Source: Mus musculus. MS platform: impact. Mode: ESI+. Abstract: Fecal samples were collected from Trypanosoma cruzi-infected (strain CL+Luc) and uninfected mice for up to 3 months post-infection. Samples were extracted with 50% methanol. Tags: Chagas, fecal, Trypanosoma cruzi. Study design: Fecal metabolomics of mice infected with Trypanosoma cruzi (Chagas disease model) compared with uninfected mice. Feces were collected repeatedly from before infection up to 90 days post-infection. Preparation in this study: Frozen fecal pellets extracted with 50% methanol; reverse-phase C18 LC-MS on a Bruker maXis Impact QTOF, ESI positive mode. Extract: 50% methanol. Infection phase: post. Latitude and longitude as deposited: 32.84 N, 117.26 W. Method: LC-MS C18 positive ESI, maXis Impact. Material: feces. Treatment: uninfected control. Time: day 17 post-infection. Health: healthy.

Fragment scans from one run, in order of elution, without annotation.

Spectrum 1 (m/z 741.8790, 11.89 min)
Large: 380.2492 / 389.2533 / 409.2695 / 438.2909 / 438.7939 / 447.2949 / 467.3115 / 496.3328 / 505.3354 / 525.3519 / 554.3746 / 621.4191 / 679.4608 / 737.5031

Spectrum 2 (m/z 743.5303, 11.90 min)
Large: 117.0966 / 380.2504 / 389.2549 / 409.2696 / 438.2898 / 447.2939 / 467.3123 / 496.3331 / 505.3369 / 525.3538 / 621.4214 / 679.4625 / 737.5032 / 740.5071

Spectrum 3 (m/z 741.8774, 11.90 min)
Large: 380.2481 / 389.2535 / 409.2695 / 438.2911 / 447.2947 / 467.3112 / 467.8150 / 496.3327 / 505.3366 / 525.3534 / 554.3758 / 621.4207 / 679.4615 / 737.5027

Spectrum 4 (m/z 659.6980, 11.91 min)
Large: 656.4462 / 659.6959
Small: 395.2610 / 409.2695 / 424.2675 / 438.2895 / 453.2979 / 496.3274 / 504.3258 / 511.3354 / 525.3434 / 656.1944 / 656.6941 / 656.9484

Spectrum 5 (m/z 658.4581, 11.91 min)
Large: 554.3696 / 655.9420 / 656.1898 / 656.4442 / 656.6951
Small: 381.2446 / 409.2711 / 446.2853 / 453.2913 / 467.3128 / 468.2940 / 511.3398 / 651.4323 / 656.9443

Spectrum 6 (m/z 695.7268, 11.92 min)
Large: 681.7116 / 692.4636 / 692.7141 / 692.9664 / 693.2160 / 693.4653 / 695.7252
Small: 226.9567 / 380.2484 / 681.4559 / 681.9593 / 682.2092 / 692.2266 / 693.7123

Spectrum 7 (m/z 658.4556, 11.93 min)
Large: 226.9558 / 424.2769 / 453.2940 / 468.3034 / 504.3323 / 525.3541 / 540.3561 / 598.4006 / 613.4093 / 655.9402 / 656.1902 / 656.4417 / 656.6924 / 656.9429

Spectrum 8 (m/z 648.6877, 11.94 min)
Large: 645.1835 / 645.4383 / 645.6822 / 648.6912
Small: 431.2863 / 447.2908 / 467.3194 / 511.3503 / 634.4266 / 644.9396 / 645.9429 / 646.1818 / 646.4236 / 646.9302

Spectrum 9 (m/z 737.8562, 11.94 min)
Large: 117.0959 / 380.2499 / 389.2545 / 409.2685 / 438.2905 / 447.2957 / 467.3133 / 496.3349 / 505.3364 / 525.3526 / 554.3738 / 563.3762 / 621.4184 / 679.4602

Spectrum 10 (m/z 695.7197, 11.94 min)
Large: 681.7079 / 692.4633 / 692.7142 / 692.9642 / 693.2172 / 693.4651 / 695.7201
Small: 226.9554 / 438.2896 / 681.4525 / 681.9540 / 682.2060 / 692.8002 / 693.7170

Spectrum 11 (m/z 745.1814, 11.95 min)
Large: 745.1825
Small: 380.2494 / 409.2707 / 438.2899 / 447.2964 / 467.3122 / 496.3338 / 505.3368 / 525.3541 / 554.3745 / 563.3787 / 621.4209 / 679.4625 / 737.5031

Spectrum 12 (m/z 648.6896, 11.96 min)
Large: 645.1877 / 645.4341 / 645.6879 / 648.6910
Small: 402.2598 / 467.3107 / 511.3461 / 525.3519 / 540.3645 / 547.3706 / 605.4040 / 645.9362 / 646.4327 / 646.9299

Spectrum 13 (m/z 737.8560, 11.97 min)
Large: 117.0954 / 175.1373 / 389.2511 / 409.2712 / 438.2910 / 447.2950 / 467.3123 / 496.3314 / 505.3385 / 525.3557 / 554.3759 / 563.3780 / 621.4197 / 679.4620

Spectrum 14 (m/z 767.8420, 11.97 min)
Large: 744.8453 / 745.1831 / 745.5163 / 745.8523 / 746.1835 / 764.1910 / 764.5275 / 764.8620
Small: 226.9561 / 746.5203 / 765.0296 / 765.1947 / 765.2620 / 765.5265

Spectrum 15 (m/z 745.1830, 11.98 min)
Large: 745.1832
Small: 380.2503 / 389.2531 / 409.2713 / 438.2925 / 447.2950 / 467.3114 / 496.3338 / 505.3377 / 525.3548 / 554.3749 / 621.4209 / 679.4627 / 737.5040

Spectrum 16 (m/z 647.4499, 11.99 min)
Large: 117.0977 / 375.2404 / 402.2634 / 607.4022 / 644.9349 / 645.1862 / 645.4327 / 645.6902 / 645.9404
Small: 447.2893 / 525.8599 / 533.3438 / 540.3633 / 576.3875

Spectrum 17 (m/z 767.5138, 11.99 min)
Large: 744.8494 / 745.1830 / 745.5184 / 745.8517 / 764.1927 / 764.5307 / 764.8648
Small: 226.9548 / 746.1879 / 746.5204 / 763.8510 / 765.1953 / 765.2775 / 765.5256

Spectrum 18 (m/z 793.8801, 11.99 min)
Large: 744.8502 / 745.1843 / 793.8814
Small: 157.1283 / 409.2735 / 424.2764 / 438.2911 / 467.3104 / 511.3374 / 525.3538 / 540.3612 / 554.3735 / 745.5185 / 745.8502

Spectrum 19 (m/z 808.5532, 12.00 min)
Large: 808.5561
Small: 99.0866 / 157.1280 / 175.1367 / 417.2733 / 438.2912 / 446.2880 / 447.2914 / 496.3317 / 504.3284 / 533.3504 / 745.1797 / 759.5253 / 759.8621

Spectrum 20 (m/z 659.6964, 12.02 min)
Large: 659.6968
Small: 117.0962 / 380.2478 / 395.2551 / 431.2849 / 453.2994 / 460.2991 / 467.3084 / 467.8153 / 475.3081 / 496.3388 / 525.3574 / 554.3750 / 598.4060

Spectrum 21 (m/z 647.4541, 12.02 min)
Large: 409.2744 / 438.2909 / 467.3169 / 482.3195 / 489.3286 / 496.3314 / 504.3377 / 519.3365 / 525.3554 / 621.4193 / 644.9342 / 645.1846 / 645.4401 / 645.6897

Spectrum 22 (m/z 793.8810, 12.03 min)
Large: 744.8514 / 793.8832
Small: 117.0964 / 395.2539 / 409.2722 / 424.2764 / 453.2977 / 467.3117 / 482.3155 / 511.3417 / 525.3538 / 540.3601 / 745.1834 / 745.5192

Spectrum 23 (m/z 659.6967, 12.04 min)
Large: 659.6951
Small: 117.0957 / 380.2465 / 396.2483 / 409.2736 / 425.2649 / 467.3081 / 467.8123 / 482.3148 / 496.3293 / 518.3462 / 525.3480 / 554.3785 / 583.3952

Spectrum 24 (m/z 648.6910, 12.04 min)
Large: 648.6897
Small: 117.0965 / 380.2470 / 438.2924 / 453.2997 / 468.3116 / 482.3117 / 490.3113 / 525.3514 / 554.3777 / 621.4236 / 645.4341 / 646.4275 / 646.9238

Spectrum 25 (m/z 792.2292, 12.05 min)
Large: 117.0964 / 424.2768 / 438.2918 / 447.2974 / 453.2955 / 467.3133 / 482.3152 / 496.3334 / 540.3598 / 737.4985 / 744.8507 / 745.1805 / 745.5165 / 745.8546

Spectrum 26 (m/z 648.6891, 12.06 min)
Large: 648.6899
Small: 117.0960 / 226.9569 / 395.2511 / 409.2684 / 424.2765 / 431.2842 / 438.2893 / 447.2957 / 467.3157 / 519.3359 / 525.3556 / 554.3687 / 646.4290

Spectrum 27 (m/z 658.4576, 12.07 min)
Large: 117.0967 / 438.2908 / 447.2914 / 460.3031 / 467.3133 / 496.3330 / 496.8375 / 525.3479 / 547.3743 / 554.3708 / 583.3981 / 599.3938 / 621.4243 / 653.4120

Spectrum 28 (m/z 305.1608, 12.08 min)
Large: 305.1617
Small: 91.0595 / 212.2413

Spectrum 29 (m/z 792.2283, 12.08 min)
Large: 117.0948 / 175.1386 / 233.1807 / 419.2650 / 424.2745 / 447.2961 / 453.2975 / 467.3110 / 482.3191 / 525.3490 / 540.3574 / 744.8484 / 745.1835 / 745.5156

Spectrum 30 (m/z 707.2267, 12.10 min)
Large: 707.2285
Small: 117.0958 / 133.0909 / 409.2723 / 447.2923 / 519.3378 / 679.4554 / 692.7139 / 703.7264 / 703.9785 / 704.2269 / 704.4705 / 704.9802 / 705.4718
